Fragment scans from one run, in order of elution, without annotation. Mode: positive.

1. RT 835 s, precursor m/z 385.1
172.3 ... 21; 229.2 ... 20; 230.0 ... 11; 237.1 ... 12; 240.1 ... 14; 241.1 ... 10; 267.9 ... 19; 269.2 ... 100; 270.2 ... 15; 271.1 ... 11; 294.9 ... 14; 317.1 ... 12; 317.6 ... 13; 322.8 ... 11; 337.2 ... 17; 338.1 ... 15; 339.2 ... 30; 341.3 ... 15; 342.1 ... 14; 348.1 ... 18; 349.1 ... 26; 352.3 ... 15; 354.3 ... 14; 364.5 ... 22; 365.3 ... 46; 366.2 ... 67; 366.6 ... 25; 367.2 ... 48; 367.4 ... 11; 368.2 ... 29; 369.3 ... 75; 374.8 ... 19; 376.5 ... 30; 377.3 ... 19; 377.8 ... 42; 381.8 ... 14

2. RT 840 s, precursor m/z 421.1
205.2 ... 17; 212.0 ... 16; 225.1 ... 22; 278.1 ... 18; 293.0 ... 17; 304.2 ... 30; 306.2 ... 29; 309.2 ... 27; 333.9 ... 19; 358.3 ... 25; 359.2 ... 36; 359.4 ... 17; 360.2 ... 46; 362.9 ... 18; 370.8 ... 17; 375.2 ... 33; 377.2 ... 50; 378.2 ... 38; 380.9 ... 19; 383.9 ... 44; 385.1 ... 21; 386.4 ... 33; 387.5 ... 18; 390.1 ... 19; 399.8 ... 18; 401.2 ... 41; 402.2 ... 57; 403.3 ... 100; 403.9 ... 19; 404.2 ... 24; 405.3 ... 42; 405.7 ... 21; 410.9 ... 38; 412.3 ... 36; 412.7 ... 46; 413.8 ... 39

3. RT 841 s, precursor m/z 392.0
149.3 ... 9; 199.3 ... 26; 207.3 ... 6; 225.4 ... 6; 227.3 ... 53; 227.6 ... 7; 233.3 ... 7; 243.2 ... 9; 249.2 ... 9; 261.3 ... 19; 262.3 ... 11; 263.1 ... 7; 276.2 ... 9; 279.2 ... 20; 283.2 ... 16; 284.3 ... 6; 295.2 ... 22; 307.8 ... 6; 344.3 ... 8; 345.2 ... 19; 347.3 ... 11; 359.2 ... 100; 359.4 ... 12; 360.2 ... 13; 364.2 ... 9; 372.1 ... 11; 372.3 ... 9; 373.1 ... 20; 374.2 ... 27; 375.2 ... 14; 375.8 ... 11; 376.3 ... 10; 377.2 ... 19; 381.2 ... 11; 381.6 ... 6; 382.1 ... 15

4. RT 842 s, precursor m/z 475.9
204.3 ... 8; 213.3 ... 17; 236.0 ... 7; 263.2 ... 100; 263.4 ... 9; 264.2 ... 15; 265.2 ... 28; 294.2 ... 10; 303.2 ... 10; 310.3 ... 10; 311.1 ... 9; 312.3 ... 18; 313.3 ... 8; 315.2 ... 34; 316.2 ... 13; 343.4 ... 9; 360.3 ... 82; 361.3 ... 11; 362.3 ... 15; 370.3 ... 8; 393.4 ... 10; 418.3 ... 8; 418.8 ... 7; 429.2 ... 8; 432.3 ... 11; 439.6 ... 12; 443.1 ... 9; 446.3 ... 8; 449.5 ... 7; 456.3 ... 35; 457.2 ... 28; 457.4 ... 15; 458.2 ... 30; 459.3 ... 27; 460.1 ... 19; 466.3 ... 15

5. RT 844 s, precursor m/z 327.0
116.6 ... 21; 150.4 ... 13; 175.3 ... 19; 213.2 ... 47; 219.8 ... 19; 229.3 ... 15; 235.3 ... 23; 237.9 ... 17; 253.1 ... 14; 254.5 ... 13; 258.3 ... 37; 263.3 ... 15; 264.1 ... 13; 265.2 ... 12; 267.3 ... 15; 268.3 ... 30; 271.2 ... 69; 277.6 ... 18; 280.2 ... 35; 281.3 ... 20; 282.2 ... 69; 285.4 ... 45; 287.0 ... 34; 288.2 ... 33; 291.3 ... 36; 298.3 ... 12; 300.2 ... 24; 303.0 ... 13; 304.9 ... 43; 307.2 ... 45; 308.0 ... 62; 308.3 ... 41; 309.2 ... 98; 310.3 ... 100; 311.3 ... 42; 317.1 ... 18

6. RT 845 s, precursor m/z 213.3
111.7 ... 9; 125.8 ... 11; 137.5 ... 30; 139.2 ... 10; 149.4 ... 11; 150.3 ... 36; 167.4 ... 15; 168.1 ... 10; 171.1 ... 13; 172.1 ... 2; 173.2 ... 61; 174.1 ... 18; 174.9 ... 4; 175.4 ... 26; 175.8 ... 13; 177.3 ... 60; 179.2 ... 17; 184.2 ... 26; 192.3 ... 16; 194.2 ... 100; 195.4 ... 54; 195.6 ... 24; 196.2 ... 12; 197.2 ... 23; 200.1 ... 16; 203.1 ... 15; 203.8 ... 28; 206.6 ... 28

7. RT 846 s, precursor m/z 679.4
346.1 ... 50; 384.5 ... 30; 398.0 ... 31; 434.4 ... 40; 455.1 ... 34; 491.2 ... 49; 511.3 ... 34; 512.5 ... 29; 516.3 ... 29; 538.1 ... 27; 547.1 ... 26; 561.3 ... 26; 562.1 ... 29; 582.6 ... 24; 588.2 ... 58; 592.9 ... 29; 619.3 ... 24; 628.5 ... 27; 634.2 ... 34; 636.2 ... 63; 641.5 ... 32; 642.3 ... 34; 643.4 ... 27; 644.0 ... 30; 644.9 ... 25; 646.0 ... 32; 648.3 ... 35; 649.5 ... 25; 652.4 ... 35; 654.9 ... 27; 659.4 ... 96; 660.0 ... 100; 660.5 ... 83; 661.2 ... 68; 661.6 ... 38; 662.4 ... 54

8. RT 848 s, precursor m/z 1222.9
878.1 ... 7; 1040.1 ... 27; 1040.3 ... 3; 1223.0 ... 100; 1223.2 ... 23

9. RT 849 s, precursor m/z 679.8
229.3 ... 27; 379.9 ... 21; 429.1 ... 21; 437.3 ... 22; 510.1 ... 22; 524.3 ... 26; 546.2 ... 52; 548.2 ... 27; 564.5 ... 23; 568.1 ... 34; 572.6 ... 21; 577.3 ... 29; 581.2 ... 34; 587.9 ... 24; 598.3 ... 21; 607.3 ... 71; 610.6 ... 42; 621.0 ... 39; 622.9 ... 52; 626.3 ... 27; 632.1 ... 31; 635.9 ... 21; 642.2 ... 29; 643.2 ... 59; 644.9 ... 52; 659.0 ... 64; 660.4 ... 87; 661.3 ... 100; 661.7 ... 71; 662.6 ... 36; 663.2 ... 26; 664.1 ... 25; 665.8 ... 64; 666.3 ... 42; 667.3 ... 40; 671.5 ... 27

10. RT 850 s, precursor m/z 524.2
236.3 ... 25; 263.3 ... 66; 264.4 ... 33; 294.1 ... 25; 296.3 ... 45; 318.1 ... 27; 360.3 ... 33; 365.1 ... 35; 381.2 ... 25; 409.3 ... 28; 410.3 ... 40; 424.3 ... 30; 425.2 ... 42; 476.2 ... 32; 477.2 ... 46; 478.2 ... 27; 480.2 ... 25; 483.1 ... 27; 484.6 ... 31; 486.1 ... 25; 487.1 ... 26; 488.3 ... 31; 489.5 ... 37; 493.4 ... 28; 494.3 ... 29; 501.5 ... 30; 504.3 ... 82; 505.2 ... 100; 505.4 ... 28; 506.2 ... 70; 507.2 ... 77; 507.5 ... 39; 508.3 ... 64; 510.3 ... 27; 513.7 ... 39; 515.3 ... 50

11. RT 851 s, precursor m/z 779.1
349.1 ... 44; 412.2 ... 47; 531.5 ... 56; 541.6 ... 74; 547.8 ... 39; 568.3 ... 33; 593.1 ... 42; 650.4 ... 42; 657.2 ... 40; 669.5 ... 35; 670.1 ... 38; 675.0 ... 42; 676.8 ... 43; 688.4 ... 33; 716.1 ... 47; 719.3 ... 51; 720.5 ... 33; 723.1 ... 41; 733.2 ... 41; 735.4 ... 38; 737.8 ... 60; 739.1 ... 34; 741.6 ... 100; 742.2 ... 49; 742.6 ... 60; 745.1 ... 52; 750.5 ... 36; 751.4 ... 34; 752.7 ... 64; 756.1 ... 37; 757.6 ... 46; 759.6 ... 32; 760.4 ... 63; 767.5 ... 42; 770.3 ... 77; 771.0 ... 47

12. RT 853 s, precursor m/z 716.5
341.0 ... 29; 440.1 ... 21; 482.9 ... 22; 506.2 ... 44; 509.1 ... 23; 526.6 ... 27; 579.5 ... 28; 600.5 ... 33; 610.9 ... 28; 614.6 ... 37; 619.0 ... 30; 650.9 ... 28; 656.8 ... 21; 657.5 ... 33; 658.3 ... 45; 661.5 ... 25; 665.6 ... 25; 676.6 ... 21; 678.9 ... 66; 679.8 ... 41; 680.5 ... 34; 680.9 ... 29; 681.6 ... 30; 682.2 ... 23; 683.3 ... 27; 687.6 ... 30; 697.2 ... 81; 697.6 ... 24; 698.2 ... 31; 699.2 ... 39; 700.2 ... 47; 701.6 ... 21; 702.8 ... 20; 703.8 ... 48; 705.5 ... 100; 706.9 ... 25

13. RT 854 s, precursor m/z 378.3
119.4 ... 12; 185.4 ... 25; 213.3 ... 49; 229.1 ... 10; 240.1 ... 9; 247.1 ... 18; 257.1 ... 9; 279.1 ... 8; 283.2 ... 18; 291.1 ... 14; 297.4 ... 9; 307.0 ... 8; 308.6 ... 11; 315.2 ... 12; 316.2 ... 10; 324.1 ... 8; 327.1 ... 8; 331.2 ... 21; 332.9 ... 16; 333.2 ... 11; 335.0 ... 17; 337.7 ... 17; 345.2 ... 100; 345.4 ... 12; 346.1 ... 28; 347.4 ... 12; 355.9 ... 12; 359.2 ... 34; 359.5 ... 12; 360.1 ... 25; 360.4 ... 8; 361.2 ... 38; 362.3 ... 13; 363.2 ... 12; 369.2 ... 11; 371.3 ... 15

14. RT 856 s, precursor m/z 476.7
213.2 ... 13; 263.2 ... 100; 263.4 ... 14; 265.2 ... 34; 267.2 ... 17; 295.4 ... 8; 303.2 ... 8; 312.3 ... 16; 313.2 ... 10; 315.3 ... 26; 344.2 ... 10; 347.2 ... 10; 360.2 ... 87; 361.2 ... 32; 385.0 ... 10; 392.3 ... 9; 394.6 ... 8; 404.2 ... 20; 415.3 ... 8; 429.2 ... 15; 430.2 ... 8; 435.1 ... 10; 439.9 ... 14; 441.2 ... 9; 442.1 ... 8; 445.3 ... 15; 452.6 ... 13; 455.9 ... 12; 457.2 ... 36; 458.3 ... 27; 459.2 ... 20; 460.1 ... 20; 460.3 ... 8; 461.1 ... 17; 465.3 ... 12; 469.4 ... 9

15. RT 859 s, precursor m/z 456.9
229.2 ... 32; 245.3 ... 66; 281.3 ... 43; 295.1 ... 38; 303.0 ... 40; 309.2 ... 47; 326.3 ... 41; 327.4 ... 33; 335.3 ... 26; 340.3 ... 100; 340.7 ... 27; 342.2 ... 46; 344.1 ... 42; 359.2 ... 63; 382.2 ... 43; 387.2 ... 25; 394.1 ... 26; 405.1 ... 46; 409.3 ... 27; 410.3 ... 28; 411.3 ... 87; 412.3 ... 28; 420.0 ... 27; 423.1 ... 26; 423.5 ... 45; 432.6 ... 25; 435.6 ... 29; 437.2 ... 74; 437.8 ... 31; 438.2 ... 52; 439.2 ... 93; 440.1 ... 38; 441.1 ... 35; 441.6 ... 29; 448.5 ... 43; 449.3 ... 32

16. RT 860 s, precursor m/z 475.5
213.4 ... 14; 221.5 ... 12; 247.3 ... 13; 263.2 ... 100; 263.4 ... 14; 264.2 ... 14; 265.2 ... 17; 310.0 ... 19; 312.2 ... 20; 315.2 ... 53; 344.2 ... 14; 360.2 ... 96; 361.1 ... 26; 362.1 ... 15; 389.6 ... 28; 405.3 ... 13; 415.0 ... 12; 416.3 ... 25; 419.0 ... 14; 430.1 ... 29; 439.1 ... 15; 439.8 ... 12; 440.8 ... 16; 448.6 ... 17; 453.7 ... 11; 456.2 ... 48; 457.2 ... 58; 457.7 ... 41; 458.2 ... 33; 459.3 ... 32; 459.8 ... 13; 461.6 ... 11; 463.8 ... 13; 465.1 ... 15; 466.8 ... 24; 467.7 ... 15

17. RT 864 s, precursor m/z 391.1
149.5 ... 11; 199.3 ... 10; 205.4 ... 4; 207.2 ... 4; 227.3 ... 25; 230.1 ... 4; 233.2 ... 9; 261.2 ... 5; 279.2 ... 9; 283.2 ... 24; 284.2 ... 5; 294.1 ... 4; 295.2 ... 7; 319.6 ... 4; 320.2 ... 4; 327.4 ... 6; 332.8 ... 4; 344.1 ... 5; 346.1 ... 4; 347.2 ... 5; 357.4 ... 4; 359.3 ... 100; 360.3 ... 12; 363.1 ... 4; 365.1 ... 4; 371.3 ... 6; 372.2 ... 14; 373.2 ... 12; 374.2 ... 26; 375.1 ... 11; 376.2 ... 6; 377.2 ... 15; 379.0 ... 4; 382.2 ... 9; 383.6 ... 7; 391.5 ... 4

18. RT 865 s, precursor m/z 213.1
108.4 ... 8; 113.3 ... 39; 122.5 ... 6; 139.9 ... 31; 142.2 ... 22; 159.1 ... 14; 159.5 ... 6; 161.2 ... 11; 163.4 ... 12; 164.4 ... 6; 167.1 ... 15; 168.4 ... 71; 170.4 ... 6; 171.1 ... 4; 172.1 ... 10; 173.2 ... 38; 174.2 ... 10; 175.4 ... 6; 177.3 ... 100; 180.3 ... 40; 183.1 ... 32; 184.2 ... 30; 185.3 ... 43; 187.1 ... 4; 189.2 ... 17; 191.1 ... 17; 193.6 ... 35; 194.3 ... 88; 195.3 ... 60; 196.0 ... 45; 197.1 ... 35; 198.0 ... 7; 200.2 ... 5; 206.3 ... 32

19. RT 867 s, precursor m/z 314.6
165.8 ... 26; 171.4 ... 20; 181.1 ... 21; 199.2 ... 26; 225.2 ... 19; 231.4 ... 27; 233.1 ... 19; 243.8 ... 22; 251.2 ... 30; 267.2 ... 42; 268.2 ... 35; 270.2 ... 47; 271.1 ... 35; 279.2 ... 56; 280.1 ... 23; 282.3 ... 20; 283.3 ... 73; 284.2 ... 34; 285.1 ... 34; 288.2 ... 43; 290.9 ... 32; 291.8 ... 79; 292.8 ... 35; 295.3 ... 46; 295.5 ... 20; 296.2 ... 89; 297.2 ... 61; 297.5 ... 23; 298.3 ... 100; 299.2 ... 69; 299.6 ... 38; 305.1 ... 57; 305.5 ... 24; 306.4 ... 29; 307.5 ... 22; 310.5 ... 25

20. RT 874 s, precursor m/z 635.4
286.5 ... 29; 320.1 ... 31; 427.2 ... 66; 429.1 ... 51; 461.1 ... 42; 473.2 ... 31; 485.3 ... 30; 488.0 ... 36; 524.3 ... 32; 530.3 ... 31; 544.5 ... 30; 552.1 ... 36; 556.0 ... 30; 559.3 ... 28; 574.9 ... 38; 576.1 ... 38; 579.3 ... 37; 584.0 ... 59; 598.3 ... 100; 598.7 ... 60; 599.5 ... 69; 600.3 ... 32; 601.7 ... 34; 603.5 ... 35; 604.3 ... 31; 605.4 ... 28; 609.8 ... 58; 613.3 ... 33; 615.7 ... 32; 616.4 ... 99; 616.7 ... 84; 617.4 ... 69; 617.7 ... 72; 618.4 ... 31; 626.8 ... 32; 627.6 ... 34

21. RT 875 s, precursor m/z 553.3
299.4 ... 24; 320.3 ... 24; 326.2 ... 63; 371.2 ... 25; 385.0 ... 23; 391.2 ... 56; 397.2 ... 26; 428.3 ... 20; 436.1 ... 23; 437.2 ... 34; 439.3 ... 26; 447.5 ... 35; 448.2 ... 22; 469.3 ... 26; 470.3 ... 20; 479.2 ... 23; 493.1 ... 32; 501.6 ... 24; 509.3 ... 29; 511.3 ... 32; 513.3 ... 24; 514.2 ... 28; 516.6 ... 37; 517.6 ... 22; 518.2 ... 33; 520.2 ... 24; 532.5 ... 37; 534.3 ... 78; 535.3 ... 69; 536.3 ... 96; 537.2 ... 100; 537.5 ... 26; 540.0 ... 25; 543.8 ... 32; 544.1 ... 21; 545.5 ... 50

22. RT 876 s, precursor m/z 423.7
260.2 ... 24; 268.0 ... 13; 269.1 ... 12; 291.2 ... 20; 293.1 ... 15; 296.3 ... 22; 305.8 ... 12; 310.3 ... 43; 311.1 ... 14; 327.2 ... 13; 334.1 ... 16; 337.3 ... 15; 341.2 ... 21; 349.2 ... 17; 369.4 ... 18; 377.1 ... 13; 378.2 ... 24; 379.1 ... 13; 384.1 ... 14; 386.2 ... 19; 386.8 ... 16; 390.1 ... 14; 391.1 ... 54; 392.2 ... 15; 394.2 ... 32; 399.1 ... 17; 400.2 ... 29; 404.1 ... 42; 405.2 ... 100; 405.6 ... 22; 406.2 ... 45; 406.4 ... 17; 407.1 ... 52; 408.3 ... 21; 415.8 ... 43; 416.8 ... 14

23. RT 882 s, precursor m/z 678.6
209.5 ... 29; 214.6 ... 28; 245.2 ... 19; 366.2 ... 25; 395.1 ... 20; 492.0 ... 27; 497.2 ... 22; 510.1 ... 47; 540.9 ... 29; 561.6 ... 22; 564.1 ... 22; 586.4 ... 22; 587.0 ... 27; 587.6 ... 31; 588.1 ... 30; 590.0 ... 84; 596.2 ... 43; 615.3 ... 20; 616.0 ... 22; 618.3 ... 22; 620.6 ... 24; 621.5 ... 34; 631.7 ... 37; 632.1 ... 19; 633.4 ... 20; 634.3 ... 100; 636.9 ... 20; 642.4 ... 31; 643.1 ... 31; 645.2 ... 56; 649.6 ... 34; 651.5 ... 22; 656.7 ... 60; 659.2 ... 24; 660.1 ... 55; 661.2 ... 58

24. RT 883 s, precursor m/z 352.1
127.4 ... 3; 216.1 ... 2; 217.4 ... 3; 226.4 ... 3; 231.4 ... 3; 254.1 ... 3; 264.0 ... 3; 265.0 ... 3; 269.9 ... 3; 273.5 ... 4; 276.2 ... 3; 289.1 ... 3; 306.1 ... 4; 307.3 ... 4; 308.2 ... 4; 309.2 ... 6; 311.1 ... 4; 321.2 ... 4; 321.6 ... 3; 322.1 ... 4; 329.4 ... 100; 329.6 ... 13; 330.4 ... 25; 330.6 ... 8; 331.6 ... 9; 332.3 ... 11; 333.2 ... 13; 334.3 ... 14; 334.6 ... 7; 335.2 ... 12; 336.3 ... 3; 337.6 ... 4; 341.4 ... 3; 342.0 ... 3; 343.8 ... 4; 351.8 ... 5

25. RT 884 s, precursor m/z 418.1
221.2 ... 20; 229.3 ... 15; 258.1 ... 14; 263.2 ... 100; 269.3 ... 15; 270.4 ... 13; 285.1 ... 11; 286.2 ... 12; 286.9 ... 15; 303.2 ... 58; 303.7 ... 13; 304.2 ... 28; 306.2 ... 19; 319.1 ... 13; 345.1 ... 14; 351.0 ... 14; 356.7 ... 11; 359.6 ... 14; 360.2 ... 12; 365.7 ... 15; 371.3 ... 21; 372.8 ... 35; 373.2 ... 15; 381.3 ... 54; 381.7 ... 12; 382.8 ... 14; 387.2 ... 11; 388.5 ... 19; 391.1 ... 26; 393.1 ... 17; 398.3 ... 24; 399.2 ... 67; 400.3 ... 43; 401.2 ... 51; 402.2 ... 40; 408.1 ... 24

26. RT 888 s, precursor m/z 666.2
339.3 ... 100; 340.3 ... 23; 349.3 ... 15; 418.3 ... 20; 429.1 ... 33; 476.1 ... 14; 519.0 ... 13; 523.4 ... 16; 535.1 ... 15; 539.9 ... 12; 551.3 ... 23; 552.4 ... 69; 553.4 ... 27; 575.6 ... 14; 586.1 ... 12; 593.1 ... 12; 608.4 ... 89; 609.5 ... 21; 618.0 ... 24; 620.8 ... 15; 621.3 ... 13; 623.3 ... 15; 627.8 ... 17; 628.3 ... 29; 629.1 ... 48; 630.4 ... 24; 632.3 ... 17; 637.5 ... 23; 646.3 ... 78; 647.3 ... 65; 647.7 ... 38; 648.3 ... 58; 648.6 ... 20; 650.4 ... 19; 655.2 ... 16; 657.1 ... 17

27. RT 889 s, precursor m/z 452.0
233.1 ... 20; 275.0 ... 15; 288.2 ... 43; 304.1 ... 17; 321.1 ... 24; 321.4 ... 19; 335.3 ... 14; 338.8 ... 18; 359.3 ... 25; 360.1 ... 17; 362.2 ... 14; 388.0 ... 20; 393.1 ... 25; 398.6 ... 17; 405.1 ... 32; 406.2 ... 26; 408.2 ... 30; 416.0 ... 19; 417.2 ... 21; 418.2 ... 20; 419.0 ... 25; 422.2 ... 21; 430.9 ... 23; 432.2 ... 69; 433.2 ... 74; 433.5 ... 17; 434.2 ... 50; 434.7 ... 33; 435.2 ... 100; 436.2 ... 50; 436.8 ... 17; 441.7 ... 26; 442.2 ... 49; 442.7 ... 18; 444.6 ... 14; 445.5 ... 14

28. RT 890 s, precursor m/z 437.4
237.4 ... 32; 254.2 ... 30; 256.2 ... 29; 281.2 ... 62; 283.2 ... 27; 305.2 ... 24; 322.3 ... 23; 323.2 ... 21; 342.1 ... 26; 343.1 ... 42; 349.2 ... 25; 357.4 ... 40; 359.2 ... 34; 363.2 ... 22; 374.2 ... 24; 392.1 ... 40; 397.6 ... 34; 401.0 ... 27; 403.1 ... 30; 405.8 ... 28; 406.3 ... 23; 409.2 ... 41; 416.1 ... 34; 418.2 ... 55; 419.2 ... 93; 419.5 ... 60; 420.2 ... 100; 421.1 ... 62; 421.4 ... 24; 422.1 ... 28; 423.2 ... 26; 426.7 ... 25; 427.9 ... 24; 428.6 ... 30; 429.6 ... 57; 430.1 ... 23

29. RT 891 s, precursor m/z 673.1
328.1 ... 20; 352.3 ... 21; 390.3 ... 20; 396.9 ... 20; 423.9 ... 20; 434.0 ... 28; 445.3 ... 30; 467.5 ... 37; 497.3 ... 25; 499.2 ... 25; 510.4 ... 22; 513.2 ... 58; 514.3 ... 24; 541.1 ... 22; 543.3 ... 23; 557.4 ... 25; 563.6 ... 46; 589.0 ... 21; 593.2 ... 20; 604.1 ... 20; 613.3 ... 30; 616.1 ... 29; 631.0 ... 20; 636.0 ... 23; 638.0 ... 58; 648.9 ... 49; 653.0 ... 69; 654.4 ... 40; 654.6 ... 33; 655.4 ... 33; 656.3 ... 38; 657.4 ... 32; 660.0 ... 100; 663.3 ... 20; 664.6 ... 29; 666.0 ... 36

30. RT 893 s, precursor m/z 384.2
172.3 ... 8; 189.3 ... 10; 200.3 ... 9; 229.2 ... 32; 240.3 ... 15; 255.1 ... 8; 269.2 ... 45; 270.1 ... 12; 307.2 ... 10; 309.1 ... 13; 310.0 ... 9; 311.3 ... 12; 315.1 ... 8; 337.2 ... 10; 337.5 ... 8; 338.1 ... 22; 338.7 ... 10; 339.1 ... 11; 341.2 ... 13; 347.0 ... 9; 348.2 ... 21; 349.1 ... 9; 354.2 ... 8; 361.8 ... 14; 362.8 ... 12; 364.5 ... 13; 365.3 ... 100; 365.6 ... 12; 366.2 ... 50; 367.2 ... 55; 368.3 ... 33; 374.2 ... 16; 374.5 ... 11; 375.2 ... 9; 376.1 ... 8; 384.1 ... 11

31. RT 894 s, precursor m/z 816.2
269.1 ... 8; 286.9 ... 9; 299.1 ... 19; 309.1 ... 9; 313.0 ... 7; 355.1 ... 100; 355.3 ... 9; 356.1 ... 29; 357.1 ... 13; 473.3 ... 8; 503.2 ... 20; 505.0 ... 11; 587.3 ... 7; 698.2 ... 7; 699.3 ... 7; 702.9 ... 17; 716.2 ... 10; 724.2 ... 12; 730.1 ... 10; 741.3 ... 12; 747.4 ... 14; 757.3 ... 22; 769.1 ... 7; 770.3 ... 9; 779.0 ... 10; 779.5 ... 9; 780.1 ... 13; 780.5 ... 12; 782.0 ... 14; 797.0 ... 9; 798.1 ... 9; 799.0 ... 38; 799.8 ... 15; 801.9 ... 13; 803.4 ... 9; 805.6 ... 7

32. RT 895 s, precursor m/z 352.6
161.6 ... 2; 163.3 ... 2; 222.0 ... 2; 224.1 ... 2; 239.2 ... 2; 245.5 ... 2; 259.3 ... 2; 265.1 ... 2; 275.3 ... 2; 299.4 ... 2; 306.1 ... 2; 307.3 ... 4; 308.1 ... 4; 308.9 ... 3; 309.3 ... 2; 316.2 ... 2; 321.7 ... 3; 322.3 ... 2; 328.4 ... 3; 329.4 ... 100; 329.6 ... 7; 330.4 ... 17; 330.7 ... 4; 331.2 ... 10; 331.9 ... 4; 333.1 ... 8; 333.7 ... 3; 334.2 ... 14; 335.2 ... 8; 336.1 ... 5; 336.7 ... 3; 337.2 ... 3; 339.6 ... 2; 341.8 ... 2; 344.6 ... 4; 345.1 ... 4

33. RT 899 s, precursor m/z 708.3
289.3 ... 24; 394.3 ... 44; 398.6 ... 59; 415.3 ... 24; 451.3 ... 42; 466.4 ... 25; 478.1 ... 38; 558.1 ... 35; 567.8 ... 22; 586.9 ... 27; 596.5 ... 33; 608.6 ... 26; 644.0 ... 24; 647.5 ... 23; 648.5 ... 44; 651.4 ... 21; 660.8 ... 22; 661.4 ... 24; 663.2 ... 27; 664.4 ... 22; 667.0 ... 32; 667.5 ... 24; 668.4 ... 35; 671.1 ... 100; 671.3 ... 41; 672.1 ... 22; 673.1 ... 32; 673.6 ... 38; 674.3 ... 27; 675.5 ... 29; 678.9 ... 28; 688.3 ... 53; 689.3 ... 54; 690.3 ... 88; 691.3 ... 74; 692.5 ... 52

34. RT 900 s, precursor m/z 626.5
229.8 ... 36; 331.3 ... 18; 373.3 ... 29; 396.3 ... 20; 397.1 ... 21; 443.1 ... 25; 473.2 ... 20; 477.0 ... 20; 483.2 ... 29; 494.4 ... 37; 495.2 ... 21; 502.3 ... 19; 510.0 ... 23; 513.3 ... 18; 522.3 ... 19; 530.4 ... 51; 539.9 ... 19; 542.7 ... 17; 545.5 ... 23; 552.1 ... 18; 572.2 ... 45; 580.2 ... 17; 586.5 ... 34; 589.1 ... 30; 589.8 ... 45; 590.2 ... 18; 596.7 ... 25; 597.6 ... 23; 599.2 ... 20; 607.2 ... 100; 609.2 ... 83; 609.7 ... 19; 610.3 ... 29; 611.3 ... 40; 613.3 ... 18; 618.3 ... 34

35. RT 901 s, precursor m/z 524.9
263.1 ... 38; 330.1 ... 19; 351.3 ... 22; 363.2 ... 22; 375.1 ... 19; 385.6 ... 21; 407.2 ... 19; 408.2 ... 29; 421.2 ... 22; 425.3 ... 65; 426.2 ... 21; 441.1 ... 27; 445.3 ... 18; 461.2 ... 18; 463.3 ... 19; 465.0 ... 32; 475.9 ... 22; 482.2 ... 22; 483.0 ... 21; 486.9 ... 21; 487.5 ... 21; 491.0 ... 24; 492.2 ... 27; 494.0 ... 19; 502.3 ... 39; 503.6 ... 21; 505.2 ... 100; 506.1 ... 66; 507.2 ... 44; 508.2 ... 82; 509.3 ... 31; 511.9 ... 18; 513.5 ... 26; 514.2 ... 24; 515.8 ... 20; 517.8 ... 21

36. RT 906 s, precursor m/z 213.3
113.9 ... 3; 121.5 ... 8; 123.4 ... 10; 159.0 ... 16; 159.4 ... 7; 161.4 ... 23; 166.3 ... 13; 167.3 ... 10; 171.4 ... 9; 172.1 ... 7; 173.1 ... 31; 174.3 ... 15; 177.3 ... 94; 178.3 ... 10; 179.1 ... 2; 184.3 ... 14; 185.1 ... 15; 191.1 ... 3; 192.3 ... 20; 194.3 ... 35; 194.7 ... 5; 195.3 ... 100; 196.2 ... 9; 200.0 ... 3; 203.4 ... 8; 205.1 ... 8; 206.9 ... 5; 213.1 ... 15

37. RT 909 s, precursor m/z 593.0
355.1 ... 76; 361.1 ... 28; 429.3 ... 32; 445.1 ... 21; 457.4 ... 23; 461.2 ... 31; 462.1 ... 25; 478.3 ... 27; 479.2 ... 25; 484.8 ... 22; 491.6 ... 28; 510.2 ... 28; 519.4 ... 21; 523.0 ... 30; 523.8 ... 31; 529.9 ... 38; 533.6 ... 21; 542.3 ... 25; 549.3 ... 26; 551.2 ... 23; 556.2 ... 56; 557.2 ... 40; 557.7 ... 23; 563.2 ... 30; 566.4 ... 23; 573.1 ... 100; 573.6 ... 52; 574.4 ... 83; 574.7 ... 24; 575.3 ... 86; 576.0 ... 22; 576.5 ... 41; 577.3 ... 54; 580.1 ... 29; 582.3 ... 28; 583.1 ... 25

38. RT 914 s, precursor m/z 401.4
207.2 ... 4; 228.3 ... 3; 240.3 ... 7; 247.2 ... 3; 258.0 ... 3; 300.4 ... 3; 302.4 ... 3; 312.1 ... 3; 325.2 ... 3; 336.1 ... 4; 338.2 ... 9; 339.0 ... 3; 352.8 ... 3; 354.2 ... 4; 355.2 ... 4; 356.1 ... 4; 357.4 ... 3; 363.2 ... 3; 364.1 ... 3; 366.5 ... 3; 367.0 ... 3; 373.3 ... 4; 374.3 ... 3; 376.1 ... 4; 377.6 ... 3; 381.3 ... 3; 382.3 ... 29; 382.6 ... 6; 383.3 ... 100; 383.6 ... 18; 384.3 ... 36; 385.2 ... 14; 385.6 ... 6; 386.2 ... 8; 387.6 ... 3; 390.7 ... 6

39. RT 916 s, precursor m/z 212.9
109.6 ... 22; 110.4 ... 10; 125.6 ... 6; 129.9 ... 4; 137.3 ... 17; 155.3 ... 9; 165.6 ... 9; 167.2 ... 55; 171.1 ... 6; 173.1 ... 20; 175.3 ... 6; 177.4 ... 66; 178.6 ... 10; 181.4 ... 23; 183.1 ... 16; 186.1 ... 6; 189.2 ... 9; 192.1 ... 6; 193.4 ... 18; 194.3 ... 46; 195.3 ... 100; 196.0 ... 14; 198.1 ... 8; 201.3 ... 21; 203.5 ... 8; 204.7 ... 11; 212.6 ... 14; 213.1 ... 5

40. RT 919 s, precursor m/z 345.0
158.4 ... 11; 185.4 ... 12; 188.3 ... 11; 213.3 ... 23; 214.1 ... 12; 234.8 ... 14; 239.3 ... 11; 243.2 ... 16; 257.1 ... 12; 265.5 ... 14; 269.2 ... 39; 271.1 ... 15; 283.2 ... 35; 298.2 ... 14; 298.9 ... 14; 300.8 ... 24; 302.2 ... 22; 308.1 ... 14; 309.3 ... 12; 311.5 ... 14; 312.1 ... 12; 313.3 ... 37; 315.2 ... 11; 320.3 ... 13; 321.0 ... 14; 321.8 ... 21; 324.0 ... 19; 325.2 ... 39; 326.1 ... 23; 326.4 ... 12; 327.2 ... 100; 328.2 ... 71; 329.0 ... 30; 334.3 ... 14; 335.1 ... 15; 337.5 ... 17

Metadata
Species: Actinobacteria
Instrument: amaZon ETD
Preparation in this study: 1 L cultures in IPS-2 medium extracted with EtOAc or BuOH; 100 ug analysed by LC-MS/MS on amaZon ETD ion trap.
Strain: CNQ796
Extract: butanol
Medium: IPS-2
Method: amaZon ETD ion trap
Study: actinomycete CNQ796, CNQ027, CNP993, CNP994, CNT335, CNX449, CNX657 extracts
